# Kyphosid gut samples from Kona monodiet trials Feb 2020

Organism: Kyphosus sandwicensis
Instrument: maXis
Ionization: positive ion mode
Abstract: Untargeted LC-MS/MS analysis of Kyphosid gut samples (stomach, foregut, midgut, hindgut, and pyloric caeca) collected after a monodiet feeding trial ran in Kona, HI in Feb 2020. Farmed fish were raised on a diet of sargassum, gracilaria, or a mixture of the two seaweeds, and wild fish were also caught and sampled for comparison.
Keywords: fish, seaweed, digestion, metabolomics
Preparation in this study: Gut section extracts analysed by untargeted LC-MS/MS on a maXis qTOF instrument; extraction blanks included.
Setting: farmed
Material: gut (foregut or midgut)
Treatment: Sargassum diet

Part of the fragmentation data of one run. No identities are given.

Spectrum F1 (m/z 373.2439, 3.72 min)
83.0507	10
84.0348	29
84.0704	3
86.0872	66
87.0911	6
101.0628	5
102.0475	4
110.0647	4
120.0730	7
129.0597	63
129.0955	4
130.0618	5
132.0959	14
136.0722	4
141.0591	8
143.1124	6
152.1022	14
157.1284	10
159.0877	4
169.1289	24
170.1290	4
172.0833	6
173.1229	5
189.1174	3
196.1405	100
197.1243	84
198.1241	8
199.1756	3
201.1185	4
214.1517	46
215.1342	8
216.0711	5
224.1356	17
243.0855	24
245.1831	7
355.2355	6

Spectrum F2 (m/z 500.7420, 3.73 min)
84.0343	18
86.0872	100
102.0465	12
104.0439	12
110.0622	18
120.0729	32
129.0586	12
129.0961	37
130.0426	12
136.0699	22
143.1110	12
157.1299	51
159.0715	18
166.0812	11
171.1081	30
183.1075	19
185.1247	49
185.1625	22
199.1792	13
200.1391	10
201.1190	41
205.0964	14
213.0850	14
213.1590	16
215.1340	22
226.1539	26
228.1344	11
229.1128	11
229.1530	23
243.1327	13
251.1044	16
254.1496	21
258.1404	11
272.1643	20
309.1924	11
326.1378	13

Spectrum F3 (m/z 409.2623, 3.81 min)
84.0354	4
84.0708	17
86.0871	29
110.0630	7
120.0743	14
129.0953	100
130.0979	8
136.0695	8
139.0836	4
156.0710	7
159.0873	3
165.0480	5
171.1443	39
172.1478	5
173.1228	6
182.0751	3
183.1105	6
183.1443	6
185.1600	30
186.1642	8
199.1402	7
200.1365	5
201.0666	4
201.1212	6
209.1262	5
213.1558	9
226.1560	3
228.1696	7
229.1512	12
235.1064	4
255.1432	5
279.1331	65
280.1359	14
308.1985	3
353.2132	6
407.2311	21

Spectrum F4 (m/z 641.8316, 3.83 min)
86.0871	46
110.0636	11
133.0535	14
135.0378	13
136.0700	24
153.0602	14
158.0875	19
171.1090	11
173.1232	11
175.1133	14
183.1080	36
200.1359	18
201.1187	26
211.1052	27
215.1102	14
215.1348	12
217.1334	16
228.1319	100
229.1176	16
230.1114	12
232.1389	24
243.1331	11
245.1289	13
246.0886	12
257.1108	23
266.1474	11
275.1204	14
315.1733	20
333.1881	27
359.1728	36
446.2726	39
461.2155	14
479.2229	13
577.3116	41
578.3122	11
632.8301	11

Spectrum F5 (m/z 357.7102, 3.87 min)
84.0354	16
84.0708	6
86.0873	93
87.0897	5
88.0304	6
98.0155	5
120.0745	36
129.0942	14
130.0439	32
132.0951	15
136.0699	9
138.0855	9
141.0973	26
142.0539	12
143.1123	30
147.0708	10
155.1122	6
156.0971	51
159.1074	6
167.0395	10
175.1144	11
183.1084	17
184.0667	27
184.0912	7
187.1024	6
195.0380	18
199.1771	7
200.1381	6
201.0940	17
201.1197	100
202.1222	16
212.0647	19
229.0913	34
280.1242	7
325.1564	5
342.1778	8

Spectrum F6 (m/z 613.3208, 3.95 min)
86.0874	100
104.0459	30
136.0700	49
143.1106	23
153.0610	35
158.0844	30
175.1129	45
177.0965	29
183.1451	26
184.0569	23
185.1237	27
187.1395	28
189.0661	45
197.1269	32
199.1773	25
201.1189	55
215.1374	51
217.0783	41
227.1746	23
229.1156	39
229.1505	31
231.0924	30
233.1106	30
249.1186	25
257.1110	25
259.1039	26
265.1140	24
272.1663	28
275.1183	44
298.1452	26
302.1536	71
316.1558	38
355.2397	24
446.2748	64
461.2095	27
479.2213	29

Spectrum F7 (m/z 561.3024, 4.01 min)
86.0870	56
120.0735	51
129.0957	12
136.0689	16
143.1122	44
171.1081	64
172.1112	13
173.1247	23
183.1453	84
184.1486	13
185.1232	16
187.1037	19
187.1408	18
188.0666	39
197.1259	14
199.1772	18
201.1197	25
203.1338	12
205.0946	42
211.1408	57
215.1354	16
228.1315	38
229.1509	18
234.1207	36
243.1326	14
245.0863	12
262.1156	18
287.1686	22
292.1279	45
297.1537	33
298.1559	14
300.1913	100
301.1930	15
315.1635	34
359.1717	19
400.2584	15

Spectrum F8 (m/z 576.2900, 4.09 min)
86.0862	30
101.0611	7
104.0446	16
120.0738	12
129.0960	17
136.0690	17
157.1292	8
158.0945	7
159.0820	7
159.1052	7
173.0497	7
173.1232	20
183.1086	9
185.1610	16
186.1180	7
187.1037	9
187.1391	14
197.1250	11
200.1348	8
201.1198	34
203.1174	46
204.1216	8
215.1362	100
216.1362	9
217.1291	6
228.1322	9
229.1170	9
229.1530	28
231.1133	32
243.1299	9
246.0909	32
247.1110	6
261.1572	9
263.1374	10
345.1555	13
346.1808	17

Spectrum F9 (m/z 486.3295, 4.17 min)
84.0358	9
86.0877	81
102.0472	10
120.0735	12
129.0957	8
130.0592	8
132.0945	13
136.0684	10
143.1124	10
157.1275	9
169.1282	8
185.1225	9
185.1593	18
188.0669	21
196.1404	11
197.1256	51
198.1297	8
199.1766	78
200.1797	8
205.0941	10
213.1575	11
214.1530	12
215.1358	38
216.1215	7
225.1204	7
227.1722	20
228.1238	8
229.1220	6
242.1129	7
242.1461	9
243.1316	100
245.1858	8
261.1424	13
276.1334	11
284.1924	10
356.2179	9

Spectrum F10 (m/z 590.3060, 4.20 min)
84.0357	5
86.0872	20
102.0459	7
104.0445	10
120.0733	20
129.0957	6
136.0717	11
169.1300	7
171.1073	5
172.1115	5
173.1240	9
183.1072	10
187.1008	10
188.0650	8
199.1755	11
200.1337	6
201.1199	16
203.1169	7
215.1360	100
216.1367	16
217.1340	66
218.1376	11
228.1311	15
229.1148	12
229.1507	6
230.1146	6
231.1161	5
233.1627	7
243.1317	6
245.1295	33
246.1341	10
247.1107	6
261.1567	5
341.2179	5
346.1745	15
347.1741	5

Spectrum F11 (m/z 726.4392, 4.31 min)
86.0873	15
102.0471	5
120.0729	7
129.0961	5
136.0699	14
143.1127	8
155.0761	32
171.1086	6
186.0831	5
187.1024	5
201.0830	6
201.1196	10
213.1544	5
215.1355	6
227.1728	7
228.1311	5
229.1146	11
229.1527	8
233.1637	5
235.1025	4
240.1689	8
243.1328	8
247.1266	17
256.1624	7
268.1634	24
269.1633	4
272.1699	9
286.1426	6
367.2344	7
383.1917	34
384.1975	7
401.2027	7
480.3204	7
514.2886	100
515.2903	23
516.2921	8

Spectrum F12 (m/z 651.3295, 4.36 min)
84.0343	5
86.0878	10
120.0730	10
136.0701	5
141.0604	3
147.0712	3
159.0863	6
169.1295	15
173.0871	100
173.1262	6
174.0892	9
185.1214	3
187.1037	5
197.1234	12
199.1743	7
205.0943	6
215.1378	7
217.1319	11
229.1168	5
229.1510	7
243.1318	7
245.0758	4
245.1261	6
246.1184	3
261.1561	3
263.1412	4
302.1529	4
326.1685	10
328.1742	3
344.1463	7
377.6708	5
395.2052	4
441.1964	29
442.1950	4
512.2726	9
540.2640	11

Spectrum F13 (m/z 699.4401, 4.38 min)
84.0347	8
86.0875	26
129.0952	20
131.1107	14
136.0683	8
157.0919	20
197.1242	15
214.1504	18
225.1208	9
225.1570	10
228.1300	9
229.1540	11
242.1476	100
243.1483	14
270.1805	52
271.1818	10
287.2065	23
299.1714	9
353.2170	11
355.2345	22
381.2126	20
383.2647	15
395.2296	9
398.2384	48
399.2432	13
412.2555	16
430.2686	20
466.3031	25
467.3008	10
483.3297	23
494.2947	17
511.3232	59
512.3263	15
597.4142	9
624.4058	29
625.4080	13

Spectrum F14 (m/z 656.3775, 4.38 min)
86.0867	8
120.0743	5
129.0607	4
129.0961	2
143.1110	4
157.0904	2
169.1281	4
171.1071	3
173.1243	5
183.1453	4
185.0972	2
187.1391	3
188.0665	4
196.1417	7
197.1244	11
201.1208	5
205.0938	13
211.1390	2
213.1567	2
214.1524	40
215.1558	6
224.1369	13
242.1475	32
243.1447	4
302.1487	100
303.1526	20
304.1524	3
337.2184	8
338.2118	2
355.2351	13
356.2329	3
415.2326	13
416.2333	3
452.2840	2
638.3600	2
656.3781	4

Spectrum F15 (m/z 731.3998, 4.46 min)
86.0861	24
104.0437	7
120.0730	16
129.0943	6
136.0683	12
157.0921	8
159.0850	17
166.0813	8
173.1233	11
183.1069	6
185.0867	10
185.1263	6
185.1602	6
186.1190	8
187.1426	20
199.1738	7
205.0945	6
215.1357	22
216.1389	6
227.1694	9
228.1309	6
229.1194	9
229.1504	8
230.1540	8
233.1595	8
235.1078	6
242.1485	13
243.1339	6
245.1272	6
263.1383	100
264.1390	23
297.1638	6
302.1513	7
350.1680	9
480.1707	7
571.3495	6

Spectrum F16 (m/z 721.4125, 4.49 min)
86.0870	20
120.0740	15
134.0897	97
135.0928	12
136.0702	11
159.0870	7
173.1223	8
185.1618	12
187.1043	9
197.1220	7
201.1193	41
203.1170	8
213.0882	11
213.1581	8
215.1347	11
221.1263	25
222.1263	10
229.1127	14
229.1511	8
231.1085	29
232.1100	8
243.1322	20
249.1202	67
250.1230	17
343.2056	7
344.1971	61
345.2005	10
362.2072	100
363.2121	21
429.2323	8
433.2792	25
461.2769	37
590.3187	34
591.3188	7
703.4016	8
721.4103	43

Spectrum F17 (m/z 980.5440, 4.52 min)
136.0715	5
171.1084	7
199.1044	16
199.1760	6
200.1080	4
227.1711	5
239.0993	7
284.1920	7
318.1812	17
319.1833	4
329.2241	8
340.1482	4
369.2850	4
397.2865	9
403.2683	8
419.1953	4
431.2649	25
432.2652	6
437.2023	100
438.2049	31
439.2142	3
479.2168	4
499.3260	4
516.3549	18
517.3601	5
544.3496	12
545.3607	6
584.2720	10
585.2778	4
641.2942	6
742.4502	5
755.3810	4
905.5174	10
906.5254	4
962.5379	3
980.5459	42

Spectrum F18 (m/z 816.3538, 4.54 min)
86.0876	13
102.0465	6
120.0741	6
130.0584	6
132.0732	5
136.0681	9
146.0530	8
159.0867	37
170.0550	4
173.0525	4
173.1241	39
187.0686	10
188.0668	100
189.0683	13
201.1203	43
202.1226	4
205.0934	50
206.0998	8
215.1381	4
229.1520	4
230.0730	5
233.1631	4
261.1557	5
269.1838	4
290.1143	4
302.1131	4
314.2066	15
316.1284	13
328.2206	5
331.1209	5
341.1062	4
359.1231	8
388.2168	4
423.1492	4
545.1998	6
563.2128	7

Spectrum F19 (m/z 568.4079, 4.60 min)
86.0863	24
199.0696	5
199.1781	23
200.1802	5
207.1078	4
213.1571	5
227.1718	41
228.1705	5
229.1517	100
230.1581	6
243.1274	6
263.1353	9
554.3534	6

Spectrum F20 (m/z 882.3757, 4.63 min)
86.0886	6
102.0472	3
104.0444	3
130.0585	9
132.0750	9
133.0252	4
136.0684	4
150.0528	11
159.0869	100
160.0910	10
170.0566	10
173.0473	5
173.1246	26
187.0673	7
201.1196	39
202.1239	7
205.0908	5
233.1582	5
261.1548	4
288.1262	5
302.0962	6
314.2053	18
315.2102	6
319.1107	44
320.1136	9
336.1364	40
337.1422	4
338.1349	6
359.1253	7
373.1498	6
423.1489	4
545.2006	7
570.2198	7
683.3038	4
694.2457	5
880.3373	5

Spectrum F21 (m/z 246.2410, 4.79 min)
88.0663	14
98.9752	5
106.0787	17
228.2296	25
246.2404	100

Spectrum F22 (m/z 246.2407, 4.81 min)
88.0677	4
102.0828	7
106.0782	10
184.1997	2
202.2122	4
228.2302	23
229.2344	3
246.2400	100

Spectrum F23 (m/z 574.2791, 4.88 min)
184.0698	3
236.1485	2
319.2299	2
357.1584	2
404.2619	3
433.2926	4
475.2986	2
510.3421	6
536.3583	26
537.3589	8
554.3691	11
555.3735	4
556.2662	2
560.3260	3
574.2782	100

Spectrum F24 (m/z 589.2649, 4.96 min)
156.0267	3
241.1338	4
243.1057	2
244.1079	3
269.1272	100
270.1298	21
285.1222	4
303.1331	15
304.1357	3
465.2303	3
529.2531	6
530.2474	4
554.2396	4
572.2650	4
587.2709	3

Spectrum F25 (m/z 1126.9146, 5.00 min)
97.0556	9
140.0622	6
151.0814	7
157.1273	7
181.0456	6
184.0569	8
185.1252	22
198.0735	6
222.1316	6
233.1093	18
240.0846	8
242.1484	25
257.1118	42
258.1136	11
275.1216	53
298.2125	15
315.2362	11
339.1586	6
355.1895	9
356.1575	8
357.1635	9
419.2022	14
426.2692	14
435.2365	6
437.2164	13
439.2139	6
443.2052	17
461.2133	60
462.2183	18
479.2226	100
480.2336	28
525.3439	6
572.2595	16
655.3792	6
784.4256	6
1126.9264	12

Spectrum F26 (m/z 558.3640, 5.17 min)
100.1054	2
137.0545	7
144.0968	3
203.1372	2
236.1471	6
305.2132	2
306.2182	1
538.3699	4
539.3782	2
540.3558	19
541.3569	7
556.3690	2
558.3630	100

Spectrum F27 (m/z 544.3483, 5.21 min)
100.1013	3
137.0533	4
236.1456	4
277.1803	3
494.2923	3
512.3251	31
513.3207	8
544.3494	100

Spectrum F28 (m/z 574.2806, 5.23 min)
184.0689	1
319.2274	2
418.2783	2
451.3065	23
452.3085	6
495.2930	8
496.3008	2
514.3364	7
515.3396	2
536.3524	3
554.3704	19
555.3718	4
572.0383	1
572.2606	2
572.3824	4
574.2786	100

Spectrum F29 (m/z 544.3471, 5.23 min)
100.1037	8
144.0969	5
236.1478	12
494.2959	7
512.3257	42
513.3300	10
544.3496	100

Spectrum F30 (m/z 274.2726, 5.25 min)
88.0658	8
102.0802	5
106.0780	12
230.2486	2
231.2482	2
256.2620	14
257.2639	2
274.2723	100

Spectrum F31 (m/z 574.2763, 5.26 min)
249.1205	2
418.2806	7
419.2900	2
451.3065	20
452.3099	4
495.2948	14
496.2989	5
536.3552	3
537.3625	2
554.3692	26
555.3688	7
572.2628	21
572.3875	3
574.2784	100

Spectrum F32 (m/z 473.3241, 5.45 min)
102.0448	2
471.3077	42
473.3228	100

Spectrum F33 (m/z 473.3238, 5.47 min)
142.9339	4
471.3084	100
473.3228	75

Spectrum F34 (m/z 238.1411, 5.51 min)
91.0457	2
94.0563	2
108.0742	3
109.0568	7
119.0778	5
136.1062	30
148.0702	8
149.0735	3
150.1228	6
166.0830	2
178.1181	100
179.1216	13
238.1419	15

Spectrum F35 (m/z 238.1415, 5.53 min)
91.0419	2
109.0561	6
119.0783	7
121.0817	5
136.1053	26
137.0876	3
137.1091	3
138.0932	3
148.0707	17
149.0748	5
150.1234	5
162.0857	2
178.1184	100
179.1224	9
238.1419	9

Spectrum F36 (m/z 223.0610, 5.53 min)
151.0150	6
169.0299	7
190.9976	48
191.9996	10
192.9919	9
196.9812	4
207.0288	78
208.0281	11
209.0090	100
210.0086	13
211.0094	5

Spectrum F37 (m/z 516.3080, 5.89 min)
86.0869	5
104.0989	19
124.9921	8
135.1108	2
138.0156	6
156.0269	36
184.0694	100
185.0728	8
323.2758	3
341.2844	5
342.2845	2
496.3083	8
497.3113	4
498.2975	3
516.3090	12

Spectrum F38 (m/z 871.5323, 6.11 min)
381.3149	2
399.3271	7
400.3297	2
417.3361	12
418.3398	4
435.2126	4
435.3465	3
437.1935	100
438.1965	27
439.2000	4

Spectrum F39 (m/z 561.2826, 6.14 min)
142.9329	11
144.9311	1
438.2082	1
501.2289	1
559.2634	1
561.2828	100

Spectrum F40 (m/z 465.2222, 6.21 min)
80.9386	5
81.0583	4
85.0914	4
95.0757	4
97.0925	5
120.9605	3
176.9885	40
194.9995	84
196.0026	3
197.1852	5
251.0299	3
269.0359	12
271.2245	100
272.2271	18
273.2316	5
285.2394	6
299.2544	4
300.2581	3
311.2188	6
311.2576	6
373.1744	18
374.1725	6
391.1860	8
392.1913	3
419.2143	10
420.2178	6
447.2192	6
465.2213	69
